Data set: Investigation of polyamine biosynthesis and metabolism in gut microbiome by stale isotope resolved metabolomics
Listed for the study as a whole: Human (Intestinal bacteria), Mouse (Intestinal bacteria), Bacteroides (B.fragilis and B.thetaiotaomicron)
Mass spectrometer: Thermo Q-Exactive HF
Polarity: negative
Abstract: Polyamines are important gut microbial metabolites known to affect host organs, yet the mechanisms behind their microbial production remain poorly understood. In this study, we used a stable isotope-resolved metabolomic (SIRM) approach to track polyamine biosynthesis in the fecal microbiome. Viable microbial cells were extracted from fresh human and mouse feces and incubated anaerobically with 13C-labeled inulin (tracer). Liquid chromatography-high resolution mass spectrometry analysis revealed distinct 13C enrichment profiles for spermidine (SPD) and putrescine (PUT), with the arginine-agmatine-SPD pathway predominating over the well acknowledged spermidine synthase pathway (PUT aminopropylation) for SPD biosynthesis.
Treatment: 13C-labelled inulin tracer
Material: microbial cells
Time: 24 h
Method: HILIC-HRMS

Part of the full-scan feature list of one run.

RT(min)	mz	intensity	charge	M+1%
1.89	100.9832	8.3e5	-	-
1.90	91.0197	2.3e6	-	-
1.90	115.0740	1.3e6	-	-
1.91	165.0383	2.4e6	-	-
1.91	255.2196	6.6e5	-	-
1.91	325.1814	1.1e6	-	-
1.92	267.1489	1.1e6	2	38
1.92	535.3051	5.3e5	-	-
1.93	241.2148	5.6e6	1	16
1.93	271.2254	4.2e6	1	18
1.93	279.2305	3.8e6	1	16
1.93	299.2564	1.8e6	1	18
1.93	249.2417	1.7e6	1	27
1.93	269.1287	1.5e6	-	-
1.93	265.1455	1.3e6	1	13
1.93	255.2165	7.8e5	-	-
1.93	295.2253	7.5e5	-	-
1.93	269.2460	5.7e5	-	-
1.93	245.2281	5.6e5	-	-
1.93	255.3386	5.3e5	-	-
1.93	248.2382	5.0e5	-	-
1.93	299.2396	4.9e5	-	-
1.93	112.9832	4.6e5	-	-
1.94	227.1991	8.0e6	-	-
1.94	65.0124	2.5e6	-	-
1.94	297.2408	1.5e6	-	-
1.94	423.2304	9.5e5	-	-
1.94	255.2445	6.5e5	-	-
1.94	255.2416	6.0e5	-	-
1.94	297.1504	5.8e5	-	-
1.94	243.1939	4.8e5	-	-
1.94	101.0584	1.8e6	1	8
1.94	308.1349	4.9e5	-	-
1.95	228.2024	1.1e6	-	-
1.95	247.1330	5.3e5	-	-
1.96	68.9936	1.8e6	-	-
1.96	281.2460	6.3e6	1	21
1.96	298.2362	2.0e6	-	-
1.96	251.2483	1.2e6	1	20
1.96	293.1730	8.6e5	1	17
1.97	309.1680	3.5e6	1	21
1.97	253.2149	1.9e6	-	-
1.97	247.2350	1.0e6	-	-
1.97	507.3646	9.5e5	-	-
1.97	326.2672	9.4e5	-	-
1.97	414.2097	8.9e5	1	27
1.97	269.2098	7.8e5	-	-
1.97	249.1471	6.3e5	1	24
1.97	390.2365	4.9e5	1	25
2.00	199.1678	4.9e6	1	14
2.00	269.1370	1.7e6	1	17
2.00	275.1465	1.1e6	2	33
2.00	239.1263	1.1e6	-	-
2.00	213.1834	6.9e5	1	16
2.00	325.1630	5.9e5	-	-
2.00	376.2211	5.5e5	-	-
2.00	185.1521	5.2e5	-	-
2.00	267.2306	4.6e5	-	-
2.01	171.1365	2.6e6	1	14
2.01	209.1522	2.2e6	1	18
2.01	356.2523	1.1e6	1	23
2.02	255.1215	5.4e5	-	-
2.02	253.1421	1.1e7	1	14
2.02	375.2872	4.5e6	-	-
2.02	342.2368	2.1e6	1	18
2.02	373.2715	1.5e6	1	26
2.02	560.8019	1.1e6	1	24
2.02	418.2928	9.7e5	-	-
2.02	374.2071	7.5e5	-	-
2.02	465.3001	5.2e5	-	-
2.02	479.7341	5.0e5	2	49
2.03	389.2665	7.1e5	1	41
2.03	61.9863	2.9e6	-	-
2.03	65.0124	2.2e6	-	-
2.05	376.2905	1.1e6	-	-
2.05	650.3829	9.8e5	1	30
2.05	211.1315	9.5e5	1	13
2.05	561.3034	6.5e5	1	16
2.05	476.2800	6.3e5	-	-
2.05	360.1931	5.6e5	1	22
2.05	165.0383	5.3e6	-	-
2.05	157.1209	3.9e6	1	9
2.05	237.6359	1.3e6	2	37
2.05	166.0379	5.3e5	-	-
2.07	328.2214	1.0e6	-	-
2.07	277.1533	4.1e6	1	17
2.07	223.0259	4.0e6	-	-
2.07	240.0560	2.3e6	1	11
2.07	391.2823	1.1e6	1	28
2.08	65.0124	2.5e6	-	-
2.08	143.1053	2.0e6	1	8
2.08	226.0936	1.6e6	2	26
2.08	236.0761	1.1e6	-	-
2.08	242.1738	8.2e5	-	-
2.08	489.2680	6.7e5	1	26
2.08	220.0936	5.6e5	-	-
2.09	305.6380	9.4e5	2	27
2.09	534.7663	5.9e5	2	42
2.09	243.1690	9.1e6	1	13
2.09	314.2060	1.6e6	1	18
2.09	327.1227	1.2e6	2	34
2.09	357.2114	1.1e6	-	-
2.09	409.2059	1.0e6	2	58
2.09	293.1483	1.0e6	-	-
2.09	386.6590	1.0e6	2	45
2.09	278.6330	9.3e5	-	-
2.09	453.1952	8.5e5	1	22
2.09	315.1649	6.5e5	-	-
2.09	374.1688	6.4e5	2	57
2.09	371.2268	5.9e5	-	-
2.09	377.6901	5.8e5	2	26
2.09	348.1899	5.7e5	-	-
2.09	528.2790	5.7e5	1	28
2.09	344.2161	5.6e5	-	-
2.09	489.2315	5.6e5	1	37
2.09	326.2058	5.0e5	-	-
2.09	376.1831	5.0e5	2	39
2.09	330.1644	4.8e5	-	-
2.10	263.1377	1.8e6	-	-
2.10	300.1903	1.4e6	1	19
2.10	316.1850	1.2e6	-	-
2.10	345.1749	9.1e5	1	32
2.10	236.0978	8.6e5	2	26
2.10	358.1953	6.6e5	-	-
2.10	249.0963	6.0e5	-	-
2.10	316.1486	6.0e5	-	-
2.10	473.2037	5.9e5	-	-
2.10	560.2710	5.8e5	-	-
2.10	344.1799	5.1e5	-	-
2.10	387.1853	4.9e5	-	-
2.10	364.1960	4.9e5	-	-
2.10	383.2268	1.1e6	1	18
2.10	318.1643	8.9e5	-	-
2.10	274.1095	5.2e5	1	32
2.11	101.0585	6.3e6	1	5
2.11	241.1170	2.1e6	1	12
2.11	330.2007	2.1e6	1	17
2.11	258.1436	1.9e6	1	13
2.11	286.1748	1.3e6	-	-
2.11	343.1957	1.2e6	-	-
2.11	329.1802	1.2e6	1	15
2.11	364.1846	1.0e6	1	20
2.11	272.1593	9.0e5	-	-
2.11	99.0065	7.6e5	-	-
2.11	274.1385	5.7e5	-	-
2.11	301.1493	5.4e5	-	-
2.11	304.1489	5.4e5	-	-
2.11	350.1694	4.8e5	-	-
2.11	506.2328	4.8e5	-	-
2.12	259.1276	1.1e7	1	12
2.12	229.1533	9.7e6	1	12
2.12	201.1220	6.5e6	1	11
2.12	231.1326	4.2e6	1	11
2.12	215.1377	2.4e6	1	14
2.12	288.1541	1.3e6	1	17
2.12	171.1002	1.3e6	-	-
2.12	302.1696	8.3e5	-	-
2.12	204.1321	6.6e5	-	-
2.12	219.0785	5.7e5	-	-
2.12	332.1799	5.6e5	-	-
2.12	187.1063	6.0e6	1	11
2.12	131.0690	5.1e6	1	7
2.12	217.1169	4.8e6	1	10
2.12	227.1013	2.7e6	1	11
2.12	129.0533	2.5e6	1	6
2.12	115.0741	2.2e6	1	6
2.12	244.1279	2.0e6	1	13
2.12	149.0583	1.8e6	1	10
2.12	199.0700	1.7e6	1	8
2.12	227.1377	1.6e6	1	14
2.12	225.0857	1.3e6	-	-
2.12	245.1118	1.2e6	1	14
2.12	129.0897	9.9e5	-	-
2.12	173.0907	9.0e5	-	-
2.12	218.1009	8.3e5	1	12
2.12	203.1013	7.8e5	-	-
2.12	213.1220	7.6e5	-	-
2.12	208.0535	7.5e5	-	-
2.12	235.1064	7.1e5	-	-
2.12	321.0465	6.8e5	-	-
2.12	159.0750	6.4e5	-	-
2.12	163.0740	5.6e5	-	-
2.12	328.1485	5.4e5	-	-
2.12	279.1326	5.4e5	-	-
2.13	277.0839	2.7e6	1	12
2.16	202.0696	7.1e5	-	-
2.16	73.0273	5.0e5	-	-
2.17	87.0429	5.6e6	1	5
2.17	84.0068	7.2e5	-	-
2.19	128.0328	8.1e6	-	-
2.22	132.0100	7.5e5	-	-
2.22	59.0118	6.5e5	-	-
2.23	128.0328	1.1e7	1	8
2.23	91.0197	3.8e6	-	-
2.23	73.0273	3.6e6	-	-
2.24	75.0339	1.5e6	-	-
2.24	68.9936	1.1e6	-	-
2.24	59.0118	6.8e5	-	-
2.25	165.0383	2.8e6	-	-
2.28	190.0605	7.1e6	1	12
